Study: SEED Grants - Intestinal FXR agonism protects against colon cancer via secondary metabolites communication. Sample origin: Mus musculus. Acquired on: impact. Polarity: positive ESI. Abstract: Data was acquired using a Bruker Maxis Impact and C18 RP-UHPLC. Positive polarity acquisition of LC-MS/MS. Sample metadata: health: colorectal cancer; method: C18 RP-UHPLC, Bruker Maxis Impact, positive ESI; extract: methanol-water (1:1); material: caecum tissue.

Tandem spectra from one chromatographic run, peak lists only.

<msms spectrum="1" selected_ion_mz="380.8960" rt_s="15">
<peak_mz>80.9484 120.0036 134.0175 138.9057 164.9279 196.8622 203.0191 203.0528 214.8931 232.8977</peak_mz>
<ab>914 985 856 850 3604 2861 832 10000 1009 1333</ab>
</msms>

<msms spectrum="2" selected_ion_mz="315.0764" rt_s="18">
<peak_mz>154.0093 164.9282 182.0397 183.0429 190.9609 225.0746 239.0614 257.0716 258.0760 315.0767</peak_mz>
<ab>172 117 1556 179 206 112 536 1594 225 10000</ab>
</msms>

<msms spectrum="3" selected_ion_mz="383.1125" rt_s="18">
<peak_mz>118.0883 145.0335 163.0439 164.9225 201.0072 202.0646 203.0488 204.0567 223.0338 237.9630</peak_mz>
<ab>1029 640 1024 846 783 829 10000 972 766 657</ab>
</msms>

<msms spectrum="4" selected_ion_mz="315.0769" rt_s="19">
<peak_mz>136.9331 154.0105 160.0595 182.0403 190.9586 208.9613 239.0606 257.0714 258.0759 315.0783</peak_mz>
<ab>421 422 408 2443 656 500 579 2759 351 10000</ab>
</msms>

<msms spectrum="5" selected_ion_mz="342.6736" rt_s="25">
<peak_mz>86.0977 110.0712 143.1171 156.0742 158.0910 175.1182 190.0597 225.0991 295.1506 312.1795</peak_mz>
<ab>1193 10000 2812 1156 1263 3977 1263 1783 1616 6895</ab>
</msms>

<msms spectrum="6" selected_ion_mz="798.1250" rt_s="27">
<peak_mz>160.0751 161.0787 177.1016 622.0292 623.0339</peak_mz>
<ab>10000 1111 725 1628 260</ab>
</msms>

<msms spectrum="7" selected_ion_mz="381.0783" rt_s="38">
<peak_mz>136.0614 152.0551 162.0771 188.0508 192.0512 206.0681 216.9184 234.0663 252.0696 260.0607</peak_mz>
<ab>1432 690 1406 742 1261 801 703 1124 10000 1091</ab>
</msms>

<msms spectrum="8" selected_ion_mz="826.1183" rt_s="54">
<peak_mz>146.0595 188.0695 189.0727 205.0970 540.0049 622.0287 623.0308 624.0306</peak_mz>
<ab>283 3623 343 916 292 10000 1481 223</ab>
</msms>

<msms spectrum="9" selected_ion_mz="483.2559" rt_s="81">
<peak_mz>165.0753 207.0869 209.1369 225.0962 235.0814 236.0624 253.0925 352.1646 368.2297 465.2469</peak_mz>
<ab>798 798 812 4023 1940 1443 10000 2211 807 1005</ab>
</msms>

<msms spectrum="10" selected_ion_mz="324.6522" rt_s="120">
<peak_mz>110.0722 110.0986 119.0491 136.0763 166.0593 228.1125 253.0907 273.1310 284.1015 301.1265</peak_mz>
<ab>10000 1097 991 2122 1161 3608 1396 2269 2098 2808</ab>
</msms>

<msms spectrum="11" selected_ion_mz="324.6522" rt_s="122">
<peak_mz>110.0717 111.0722 136.0734 166.0622 181.1095 228.1135 253.0941 273.1318 284.1013 301.1284</peak_mz>
<ab>10000 894 1735 912 1036 3083 1992 900 1588 2610</ab>
</msms>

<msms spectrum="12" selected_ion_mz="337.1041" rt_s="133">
<peak_mz>95.0144 113.0235 129.1015 144.0433 146.0562 162.0543 163.0587 188.0638 205.0374 337.1060</peak_mz>
<ab>484 388 425 1511 691 10000 1182 417 432 684</ab>
</msms>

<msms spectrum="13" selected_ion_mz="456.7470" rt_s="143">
<peak_mz>157.0971 171.1115 173.0897 181.0968 183.1485 185.0904 211.1425 215.1130 252.1322 384.1876</peak_mz>
<ab>10000 3179 2356 3254 2612 6689 2500 3164 2612 2432</ab>
</msms>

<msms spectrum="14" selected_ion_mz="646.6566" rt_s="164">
<peak_mz>101.0720 183.1477 200.1010 217.0804 226.1535 240.0974 241.0783 258.1075 311.1342 445.2275</peak_mz>
<ab>5972 6450 5669 5693 9185 7295 6367 5796 9214 10000</ab>
</msms>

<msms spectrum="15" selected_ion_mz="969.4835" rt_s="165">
<peak_mz>226.1540 258.1081 311.1351 440.1735 445.2305 457.2043 670.3768 671.3761 798.4387 969.4781</peak_mz>
<ab>2208 2452 2223 2107 5112 2527 7729 2764 3076 10000</ab>
</msms>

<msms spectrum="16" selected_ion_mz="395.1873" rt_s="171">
<peak_mz>110.0724 120.0802 183.1107 195.0870 212.1169 257.1367 263.1001 282.1197 285.1329 382.1463</peak_mz>
<ab>10000 1770 1871 1615 1821 4209 1337 1236 3821 1715</ab>
</msms>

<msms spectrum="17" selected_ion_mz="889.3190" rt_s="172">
<peak_mz>246.1555 302.0963 417.1240 552.1943 824.2561 849.3431 849.8433 850.3445 874.4268 875.4292</peak_mz>
<ab>3455 2010 3887 2313 3196 7358 7026 3093 10000 5015</ab>
</msms>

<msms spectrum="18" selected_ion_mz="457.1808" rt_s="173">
<peak_mz>119.0459 186.0849 195.0864 312.1609 350.9631 393.2023 421.1983 421.2487 442.2397 457.1779</peak_mz>
<ab>460 468 444 509 448 468 1005 480 590 10000</ab>
</msms>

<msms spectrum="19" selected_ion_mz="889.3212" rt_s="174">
<peak_mz>187.0705 246.1556 302.0977 417.1241 561.2995 849.3424 849.8449 850.3448 874.4252 875.4309</peak_mz>
<ab>2783 4446 2198 4775 2502 6006 5527 2539 10000 4504</ab>
</msms>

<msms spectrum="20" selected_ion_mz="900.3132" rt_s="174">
<peak_mz>246.1549 417.1274 849.3454 849.8517 850.3482 860.3354 860.8359 861.3367 874.4320 875.4327</peak_mz>
<ab>4712 1460 2406 1565 1398 10000 7524 2991 3140 1351</ab>
</msms>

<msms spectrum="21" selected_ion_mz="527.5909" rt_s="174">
<peak_mz>171.0772 172.0719 186.1294 189.0886 198.0901 203.1015 269.0888 286.1115 445.2501 446.2527</peak_mz>
<ab>1729 2104 2059 1644 1622 4355 1835 2042 10000 1627</ab>
</msms>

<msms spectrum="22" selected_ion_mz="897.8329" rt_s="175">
<peak_mz>217.0802 246.1530 445.2505 562.1984 618.3186 661.3281 790.8813 791.3794 860.3279 860.8295</peak_mz>
<ab>6426 4917 5942 6499 4917 10000 5859 5581 8081 5933</ab>
</msms>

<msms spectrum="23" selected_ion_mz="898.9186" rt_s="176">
<peak_mz>129.1013 217.0810 318.1277 429.1611 445.2489 562.1999 661.3268 774.4099 790.8810 898.9185</peak_mz>
<ab>558 1277 534 471 892 585 883 536 780 10000</ab>
</msms>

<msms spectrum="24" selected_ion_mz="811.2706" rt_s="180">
<peak_mz>187.0700 205.0809 314.1327 383.1552 401.1667 417.1248 629.2772 695.2153 718.3253 719.3270</peak_mz>
<ab>4036 8887 2715 2482 3237 4141 5200 2935 10000 3586</ab>
</msms>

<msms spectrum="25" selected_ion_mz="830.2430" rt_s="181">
<peak_mz>159.0755 187.0699 205.0804 417.1259 718.3271 782.2749 790.2662 790.7665 791.2676 793.2717</peak_mz>
<ab>1302 2013 1567 1447 1699 1216 10000 8809 3948 1914</ab>
</msms>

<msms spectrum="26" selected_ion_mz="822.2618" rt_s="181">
<peak_mz>159.0755 187.0703 205.0805 302.0959 417.1226 629.2788 718.3242 740.3090 782.2822 782.7838</peak_mz>
<ab>3164 6562 10000 3628 5229 3628 5820 3384 3660 4006</ab>
</msms>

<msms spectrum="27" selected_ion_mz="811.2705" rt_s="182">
<peak_mz>187.0703 205.0802 314.1333 383.1557 401.1675 417.1233 629.2773 695.2184 718.3246 719.3270</peak_mz>
<ab>5024 9102 3926 2394 3018 5195 5273 2991 10000 3857</ab>
</msms>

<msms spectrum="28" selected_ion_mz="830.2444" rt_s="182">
<peak_mz>159.0767 187.0715 205.0806 718.3224 754.7447 782.2890 790.2676 790.7687 791.2699 793.2753</peak_mz>
<ab>2024 3162 2401 2183 2007 2122 10000 7710 3381 3943</ab>
</msms>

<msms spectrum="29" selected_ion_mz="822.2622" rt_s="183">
<peak_mz>187.0695 205.0810 346.0905 383.1534 417.1274 629.2799 718.3261 719.3241 740.2999 782.7869</peak_mz>
<ab>5674 10000 2629 2522 3262 3955 6729 2581 3306 2639</ab>
</msms>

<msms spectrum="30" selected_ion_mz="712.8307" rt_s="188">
<peak_mz>118.0860 120.0795 129.1017 175.1065 203.1015 217.0820 231.0968 289.1497 505.2229 660.2834</peak_mz>
<ab>3000 2527 5107 10000 4365 2842 3408 3672 2939 2693</ab>
</msms>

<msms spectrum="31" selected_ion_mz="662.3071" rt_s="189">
<peak_mz>118.0861 129.1031 175.1060 217.0824 232.1298 271.1378 289.1455 331.1246 505.2235 559.2352</peak_mz>
<ab>5337 6636 10000 4434 4836 4597 4045 3689 3777 3738</ab>
</msms>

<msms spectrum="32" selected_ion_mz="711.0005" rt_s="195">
<peak_mz>169.0966 215.1022 240.1339 276.1651 314.1695 355.1604 460.7016 461.2024 492.2408 708.3152</peak_mz>
<ab>2922 5474 2625 3250 2617 10000 8467 3484 4980 4995</ab>
</msms>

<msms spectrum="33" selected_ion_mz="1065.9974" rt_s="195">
<peak_mz>215.1005 240.1337 355.1607 492.2419 908.9135 909.4163 909.9175 920.3966 921.3991 1065.9982</peak_mz>
<ab>1781 1359 3999 1674 5054 3926 1635 10000 4485 7329</ab>
</msms>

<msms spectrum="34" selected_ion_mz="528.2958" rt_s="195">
<peak_mz>105.0669 164.0334 181.0602 199.0704 214.1516 216.0957 237.1321 254.1566 271.0602 425.2087</peak_mz>
<ab>4954 1689 3784 2698 1188 10000 4146 1522 1708 1520</ab>
</msms>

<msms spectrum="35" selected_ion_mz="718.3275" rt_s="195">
<peak_mz>169.0966 175.1176 187.1068 215.1024 276.1649 355.1612 460.7018 492.2401 613.9404 708.3201</peak_mz>
<ab>4329 4380 5435 10000 6875 5142 7129 6313 4253 5303</ab>
</msms>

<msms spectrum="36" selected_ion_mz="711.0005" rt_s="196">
<peak_mz>169.0956 185.0903 215.1026 240.1322 276.1678 355.1609 460.6997 461.2009 492.2411 708.3152</peak_mz>
<ab>3247 2832 7705 3289 3792 10000 7476 3391 4438 5156</ab>
</msms>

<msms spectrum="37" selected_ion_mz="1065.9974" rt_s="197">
<peak_mz>169.0947 215.1016 240.1329 355.1630 492.2454 908.9073 909.4170 920.3955 921.4031 1065.9932</peak_mz>
<ab>1757 2433 1825 5127 2157 4036 4102 10000 4011 6108</ab>
</msms>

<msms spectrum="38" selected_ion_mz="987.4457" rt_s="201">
<peak_mz>231.0963 314.1347 355.1595 429.1594 516.1902 627.2277 645.2389 746.2833 764.2954 765.2991</peak_mz>
<ab>1099 1232 1990 2084 1038 1243 1783 1375 10000 2925</ab>
</msms>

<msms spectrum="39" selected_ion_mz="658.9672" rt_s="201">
<peak_mz>120.0664 169.0975 213.0872 215.1035 314.0965 314.1317 355.1623 429.1592 440.2487 468.2451</peak_mz>
<ab>3430 6577 6465 4761 3423 3298 10000 4873 3477 3267</ab>
</msms>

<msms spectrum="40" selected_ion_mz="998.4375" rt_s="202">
<peak_mz>215.1015 217.0811 355.1602 429.1571 645.2381 764.2941 765.2970 786.2791 841.8475 998.4351</peak_mz>
<ab>2563 2150 2776 1936 2017 10000 3689 2883 3030 4446</ab>
</msms>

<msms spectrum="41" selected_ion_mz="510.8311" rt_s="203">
<peak_mz>155.0802 169.1343 171.1472 197.1278 199.1430 254.1517 255.1438 272.1718 353.2177 470.3079</peak_mz>
<ab>3110 4424 10000 2474 5620 3433 3860 4460 2406 3921</ab>
</msms>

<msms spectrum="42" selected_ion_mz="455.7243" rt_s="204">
<peak_mz>110.0715 120.0825 136.0749 192.0995 207.1201 225.0982 235.1151 237.1211 257.1380 282.1178</peak_mz>
<ab>10000 3691 8018 2408 3064 2432 3079 3262 1782 1763</ab>
</msms>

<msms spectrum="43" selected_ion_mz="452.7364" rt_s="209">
<peak_mz>112.0855 120.0806 155.0816 157.1038 195.1120 209.1389 237.1324 263.1382 361.1838 408.2341</peak_mz>
<ab>2346 5454 2498 2303 2507 2844 3604 10000 2717 5630</ab>
</msms>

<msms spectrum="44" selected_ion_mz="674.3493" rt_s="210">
<peak_mz>159.0903 199.1802 216.1011 227.1736 244.0908 262.1042 288.1341 316.1281 431.1545 448.1813</peak_mz>
<ab>10000 2487 1666 2073 2212 1302 1708 4011 1816 2233</ab>
</msms>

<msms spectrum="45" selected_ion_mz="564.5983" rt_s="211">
<peak_mz>110.0718 120.0811 136.0750 166.0611 192.1022 207.1225 225.0965 235.1178 237.1233 238.1252</peak_mz>
<ab>3750 1943 3674 1760 1229 1482 1720 2961 10000 2097</ab>
</msms>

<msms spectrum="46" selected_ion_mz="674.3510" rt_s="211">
<peak_mz>159.0917 199.1807 227.1704 244.0920 288.1324 299.1023 316.1286 431.1628 448.1821 672.4431</peak_mz>
<ab>10000 2612 2090 1748 1877 1489 3020 1470 3005 1619</ab>
</msms>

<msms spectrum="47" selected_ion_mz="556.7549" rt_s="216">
<peak_mz>110.0713 120.0799 136.0742 192.1027 207.1188 235.1173 237.1223 257.1366 400.1613 497.2151</peak_mz>
<ab>1906 2125 3347 1511 1635 4492 10000 1449 2004 2241</ab>
</msms>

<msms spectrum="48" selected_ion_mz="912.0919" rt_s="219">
<peak_mz>221.1272 244.1646 249.1227 270.1091 331.1989 885.1063 885.4374 885.7729 886.1031 886.4368</peak_mz>
<ab>3909 3149 848 1428 1287 5698 10000 8623 3384 2299</ab>
</msms>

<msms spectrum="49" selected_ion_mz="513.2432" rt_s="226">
<peak_mz>129.1024 136.0773 143.1163 207.1194 215.1387 233.1458 235.1169 237.1199 257.1374 285.1342</peak_mz>
<ab>1538 2903 2289 2106 1638 2549 3613 10000 3518 1655</ab>
</msms>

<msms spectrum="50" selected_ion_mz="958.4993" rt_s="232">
<peak_mz>300.1699 399.1974 430.1639 528.2394 659.3383 669.2944 697.2978 714.3210 827.4120 958.4964</peak_mz>
<ab>2064 2786 1786 1897 1925 1986 1864 1981 1752 10000</ab>
</msms>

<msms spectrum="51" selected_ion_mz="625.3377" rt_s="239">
<peak_mz>393.9683 415.9732 455.9822 475.9970 477.9881 540.0047 541.0089 558.0152 622.0288 623.0310</peak_mz>
<ab>253 260 310 375 573 1216 307 472 10000 2959</ab>
</msms>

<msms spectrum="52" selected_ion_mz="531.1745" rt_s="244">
<peak_mz>129.1022 181.1054 226.1173 319.2367 345.1234 353.2471 367.0243 367.1250 407.7180 531.1719</peak_mz>
<ab>617 778 809 695 617 674 721 606 622 10000</ab>
</msms>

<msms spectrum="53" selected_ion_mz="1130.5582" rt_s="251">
<peak_mz>187.1438 344.1799 385.1316 444.1707 457.2650 900.4277 936.4306 937.4327 938.4342 1035.4980</peak_mz>
<ab>1479 6924 1719 3228 2394 1604 10000 5332 1987 3496</ab>
</msms>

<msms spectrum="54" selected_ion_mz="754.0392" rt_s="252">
<peak_mz>187.1438 215.1368 344.1818 385.1319 429.2691 444.1747 457.2649 532.2017 655.2686 688.2621</peak_mz>
<ab>3940 8994 10000 4297 1768 4646 2021 2059 2930 1650</ab>
</msms>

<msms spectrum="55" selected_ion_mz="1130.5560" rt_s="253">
<peak_mz>215.1350 344.1793 444.1763 457.2665 768.3513 867.4105 936.4302 937.4273 1035.5000 1036.4933</peak_mz>
<ab>3201 7568 2725 3149 2045 2117 10000 5430 3420 2448</ab>
</msms>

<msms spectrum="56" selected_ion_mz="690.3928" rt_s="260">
<peak_mz>159.1101 171.0745 173.1287 201.1214 226.1205 231.1696 244.1286 256.1274 270.1456 591.3135</peak_mz>
<ab>1628 1636 10000 2686 1587 3804 2111 1584 1714 1780</ab>
</msms>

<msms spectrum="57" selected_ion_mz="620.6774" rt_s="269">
<peak_mz>331.9519 393.9685 413.9749 415.9718 455.9868 475.9949 477.9890 540.0054 541.0082 558.0156</peak_mz>
<ab>1045 1635 975 1335 1783 2124 4207 10000 1099 3206</ab>
</msms>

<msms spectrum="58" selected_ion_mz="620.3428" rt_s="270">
<peak_mz>331.9541 353.9547 393.9716 413.9784 415.9733 455.9864 475.9916 477.9887 540.0056 558.0175</peak_mz>
<ab>1212 865 3027 1635 1583 2308 2405 4482 10000 3159</ab>
</msms>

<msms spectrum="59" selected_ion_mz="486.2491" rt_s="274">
<peak_mz>196.1103 197.1174 198.1206</peak_mz>
<ab>2249 10000 1506</ab>
</msms>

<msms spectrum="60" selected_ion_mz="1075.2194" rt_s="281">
<peak_mz>252.1334 371.2079 397.2426 399.2024 648.3699 649.3745 804.4037 818.4161 819.4221 972.4970</peak_mz>
<ab>4121 2827 6992 4854 10000 4082 2593 4255 1824 1901</ab>
</msms>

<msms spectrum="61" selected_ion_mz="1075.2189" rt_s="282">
<peak_mz>252.1341 371.2105 397.2424 399.2026 648.3704 649.3737 804.4028 818.4172 819.4223 972.4891</peak_mz>
<ab>4414 4102 6362 4216 10000 4238 2345 4175 2324 1979</ab>
</msms>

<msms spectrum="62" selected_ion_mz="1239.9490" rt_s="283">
<peak_mz>252.1333 371.2074 399.2011 567.2915 650.3268 818.4246 819.4229 972.4938 1141.5608 1142.5524</peak_mz>
<ab>6079 5894 10000 3066 3132 6460 3340 3188 8359 4077</ab>
</msms>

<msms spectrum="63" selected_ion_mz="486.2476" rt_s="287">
<peak_mz>182.0972 196.1079 197.1169 198.1218 266.8274 282.9259 374.1083 412.2865 413.2692 443.2025</peak_mz>
<ab>469 1859 10000 2106 287 323 335 381 335 287</ab>
</msms>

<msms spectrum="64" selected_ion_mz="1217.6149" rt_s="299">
<peak_mz>217.1174 218.1223 547.2786 676.3269 763.3607 864.4138 977.4954 1140.5499 1141.5577 1212.5875</peak_mz>
<ab>10000 2180 2461 2979 4941 4041 2688 3889 2196 2334</ab>
</msms>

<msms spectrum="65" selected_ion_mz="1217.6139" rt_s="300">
<peak_mz>217.1162 373.2192 547.2830 676.3196 763.3586 864.4023 977.4877 1140.5496 1141.5555 1211.6025</peak_mz>
<ab>10000 3674 2452 2144 3267 4148 2683 2805 2544 2544</ab>
</msms>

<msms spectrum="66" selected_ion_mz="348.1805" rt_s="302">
<peak_mz>139.0772 196.1108 197.1167 198.1209 211.1370 212.1416 220.1369 331.2090 332.1626 348.1768</peak_mz>
<ab>259 7339 10000 1786 436 293 234 269 249 1174</ab>
</msms>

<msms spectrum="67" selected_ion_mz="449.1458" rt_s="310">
<peak_mz>83.0476 151.0147 163.0119 175.0134 181.0247 227.0432 337.0230 338.0258 393.0866 447.2920</peak_mz>
<ab>589 1081 671 564 608 897 10000 1337 6211 729</ab>
</msms>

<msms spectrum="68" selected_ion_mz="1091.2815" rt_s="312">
<peak_mz>120.0806 129.1007 258.1432 270.1079 426.2338 549.1954 554.3282 567.2048 812.4141 1039.5428</peak_mz>
<ab>9565 3464 10000 2556 4207 3074 2893 8296 4275 2673</ab>
</msms>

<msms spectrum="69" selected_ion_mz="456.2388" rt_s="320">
<peak_mz>94.0756 121.0953 159.1118 182.0959 183.1000 184.1034 196.0184 201.1570 281.0224 347.1840</peak_mz>
<ab>579 483 537 1891 10000 1808 462 471 708 504</ab>
</msms>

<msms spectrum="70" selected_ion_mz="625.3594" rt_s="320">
<peak_mz>393.9700 415.9703 455.9882 475.9913 477.9877 540.0049 541.0066 558.0179 622.0278 623.0299</peak_mz>
<ab>316 260 246 351 591 1251 264 483 10000 3569</ab>
</msms>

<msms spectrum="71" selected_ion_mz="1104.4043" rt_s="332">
<peak_mz>169.0958 199.1050 217.0818 226.1185 243.1316 259.0904 282.1794 342.1262 411.2309 516.2662</peak_mz>
<ab>7217 6001 10000 3672 3806 3721 3701 3848 4321 9331</ab>
</msms>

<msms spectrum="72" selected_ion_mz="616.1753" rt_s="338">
<peak_mz>498.1505 543.1479 555.1675 557.1617 558.1668 559.1732 598.1575 614.1766 616.1768</peak_mz>
<ab>289 108 430 5156 1616 198 111 897 10000</ab>
</msms>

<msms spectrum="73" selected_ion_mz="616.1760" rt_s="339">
<peak_mz>498.1522 499.1523 555.1674 557.1628 558.1655 559.1667 614.1818 616.1759</peak_mz>
<ab>321 102 458 4753 1859 261 663 10000</ab>
</msms>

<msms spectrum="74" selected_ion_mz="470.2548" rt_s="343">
<peak_mz>183.1025 196.1119 197.1173 198.1195 470.2502</peak_mz>
<ab>1045 2008 10000 1605 265</ab>
</msms>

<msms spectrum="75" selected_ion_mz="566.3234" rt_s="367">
<peak_mz>86.0970 104.1077 124.9992 181.0212 184.0725 185.0777 186.0736 548.3089 549.3514 566.3211</peak_mz>
<ab>696 2661 1342 307 10000 381 298 508 314 1511</ab>
</msms>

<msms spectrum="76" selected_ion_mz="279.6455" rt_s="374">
<peak_mz>104.1065 124.9997 136.9309 162.9451 181.0247 184.0725 190.9610 198.9654 216.9767 240.0969</peak_mz>
<ab>3196 6221 2781 2754 2593 10000 7314 2349 4187 2781</ab>
</msms>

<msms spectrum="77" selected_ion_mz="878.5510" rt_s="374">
<peak_mz>146.9807 164.9922 337.2711 483.2476 484.2501 507.2443 542.3201 543.3241 544.3343 566.3205</peak_mz>
<ab>1842 378 1033 6362 1633 319 10000 2874 271 385</ab>
</msms>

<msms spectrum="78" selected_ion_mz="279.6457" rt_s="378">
<peak_mz>104.1068 124.9978 136.9297 149.0120 154.9423 162.9463 184.0716 190.9617 216.9759 228.9772</peak_mz>
<ab>7314 4939 2773 2673 2316 2268 10000 8096 6641 3345</ab>
</msms>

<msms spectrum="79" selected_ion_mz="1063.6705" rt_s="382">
<peak_mz>104.1077 184.0714 483.2461 484.2381 520.3409 521.3398 542.3181 543.3228 544.3345 545.3484</peak_mz>
<ab>3105 2247 4148 1079 10000 2661 8545 3235 8110 1721</ab>
</msms>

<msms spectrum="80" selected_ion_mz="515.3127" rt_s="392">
<peak_mz>104.1071 146.9801 184.0727 216.9782 313.2723 314.2763 459.2465 460.2507 478.3279 515.3101</peak_mz>
<ab>2482 1223 448 426 2693 256 10000 682 1140 269</ab>
</msms>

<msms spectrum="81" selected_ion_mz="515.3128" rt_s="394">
<peak_mz>86.0973 104.1075 146.9807 184.0714 216.9780 313.2728 415.2217 459.2469 460.2519 478.3276</peak_mz>
<ab>331 3079 1418 536 486 2949 391 10000 494 1115</ab>
</msms>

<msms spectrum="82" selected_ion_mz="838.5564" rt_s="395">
<peak_mz>104.1070 146.9802 184.0731 459.2481 460.2512 485.2630 518.3223 519.3246 544.3374 545.3382</peak_mz>
<ab>2336 825 2253 7935 1323 1406 10000 2194 2174 519</ab>
</msms>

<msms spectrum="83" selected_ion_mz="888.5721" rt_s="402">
<peak_mz>104.1072 485.2622 486.2653 487.2677 544.3358 545.3392 546.3405 627.5307</peak_mz>
<ab>2161 8008 1664 296 10000 2832 450 268</ab>
</msms>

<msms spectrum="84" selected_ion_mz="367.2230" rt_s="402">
<peak_mz>129.0720 131.0863 141.0671 143.0854 146.0957 174.1297 186.1256 193.0974 347.1898 367.2195</peak_mz>
<ab>5825 9956 6348 6914 8042 7563 10000 6001 6567 6392</ab>
</msms>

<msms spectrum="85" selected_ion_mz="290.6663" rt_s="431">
<peak_mz>104.1076 125.0025 162.9449 167.0212 180.9554 184.0735 190.9642 198.9660 216.9780 228.9783</peak_mz>
<ab>2800 2059 1522 2369 1859 10000 3042 1509 3269 1974</ab>
</msms>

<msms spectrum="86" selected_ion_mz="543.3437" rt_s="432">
<peak_mz>104.1067 146.9812 184.0712 216.9772 240.0990 341.3040 443.2536 487.2782 488.2827 506.3586</peak_mz>
<ab>2463 1355 248 268 253 2329 331 10000 886 720</ab>
</msms>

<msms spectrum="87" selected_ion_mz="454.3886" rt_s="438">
<peak_mz>85.0301 109.1046 116.0905 139.1070 144.1013 184.0803 275.2774 291.1668 334.1361 454.3891</peak_mz>
<ab>3425 777 648 618 1418 635 665 606 648 10000</ab>
</msms>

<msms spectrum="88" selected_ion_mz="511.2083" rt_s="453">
<peak_mz>111.1211 124.9982 134.9640 184.0705 213.0570 237.8833 335.1841 369.3365 370.3339 511.2087</peak_mz>
<ab>303 459 347 1960 297 303 400 341 395 10000</ab>
</msms>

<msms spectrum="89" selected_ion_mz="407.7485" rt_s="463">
<peak_mz>125.0000 163.0153 170.9930 174.9872 184.0695 243.0616 256.0049 335.1678 337.2012 351.1578</peak_mz>
<ab>6421 10000 5181 3560 7905 3901 3633 9443 6885 4211</ab>
</msms>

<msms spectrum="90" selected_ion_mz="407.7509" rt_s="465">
<peak_mz>125.0026 163.0150 181.0265 184.0699 185.0105 189.0064 333.1515 334.1647 335.1649 351.1657</peak_mz>
<ab>3469 10000 6919 6372 4370 4861 5791 6060 7729 3391</ab>
</msms>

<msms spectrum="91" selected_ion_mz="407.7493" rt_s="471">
<peak_mz>124.9986 163.0140 174.9870 181.0244 184.0712 189.0049 333.1512 334.1673 335.1678 337.2030</peak_mz>
<ab>7876 9893 4412 3835 10000 7617 5376 6235 6719 6729</ab>
</msms>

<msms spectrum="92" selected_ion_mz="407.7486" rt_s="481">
<peak_mz>125.0006 163.0162 174.9877 181.0255 184.0721 189.0043 191.0008 333.1494 334.1674 335.1676</peak_mz>
<ab>4143 10000 2964 2549 7402 4954 3315 2676 4851 6523</ab>
</msms>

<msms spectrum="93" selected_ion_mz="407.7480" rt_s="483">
<peak_mz>124.9992 163.0145 170.9921 184.0736 185.0073 189.0030 191.0003 333.1526 334.1681 335.1633</peak_mz>
<ab>3599 10000 3816 8394 4861 5488 3135 3423 3696 7227</ab>
</msms>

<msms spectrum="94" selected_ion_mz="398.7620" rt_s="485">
<peak_mz>124.9989 133.9735 163.0121 313.1987 319.1927 320.1954 331.2136 337.2043 338.2068 355.2152</peak_mz>
<ab>1553 817 2942 828 3843 1151 1727 10000 2445 1411</ab>
</msms>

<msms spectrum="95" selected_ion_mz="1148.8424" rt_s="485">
<peak_mz>146.9802 184.0724 185.0758 721.4728 722.4800 758.5676 759.5712 760.5786 780.5501 781.5551</peak_mz>
<ab>974 10000 873 1222 1122 2421 1282 684 3574 2261</ab>
</msms>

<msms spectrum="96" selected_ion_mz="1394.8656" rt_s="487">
<peak_mz>184.0724 185.0763 758.5689 759.5726 760.5771</peak_mz>
<ab>10000 511 6465 2793 801</ab>
</msms>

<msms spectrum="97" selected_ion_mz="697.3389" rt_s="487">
<peak_mz>337.0232 393.0850 525.1793 526.1838 581.2421 582.2459 583.2465 637.3045 638.3082 659.2865</peak_mz>
<ab>1068 1659 2874 582 10000 2861 479 5952 2268 2379</ab>
</msms>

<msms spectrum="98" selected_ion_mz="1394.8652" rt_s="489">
<peak_mz>125.0012 184.0721 758.5696 759.5758 760.5758 781.5372</peak_mz>
<ab>214 10000 5562 2029 660 578</ab>
</msms>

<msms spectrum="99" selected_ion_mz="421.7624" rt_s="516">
<peak_mz>124.9981 130.9994 163.0157 174.9891 181.0251 184.0710 189.0051 191.0011 203.0200 334.1668</peak_mz>
<ab>3079 3225 8525 3733 3967 7012 10000 3181 3721 2900</ab>
</msms>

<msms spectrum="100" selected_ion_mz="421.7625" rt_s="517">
<peak_mz>124.9991 131.0007 163.0161 170.9955 174.9888 181.0241 184.0727 185.0098 189.0050 335.1590</peak_mz>
<ab>4275 2146 7002 2976 2759 2308 10000 2920 6870 2401</ab>
</msms>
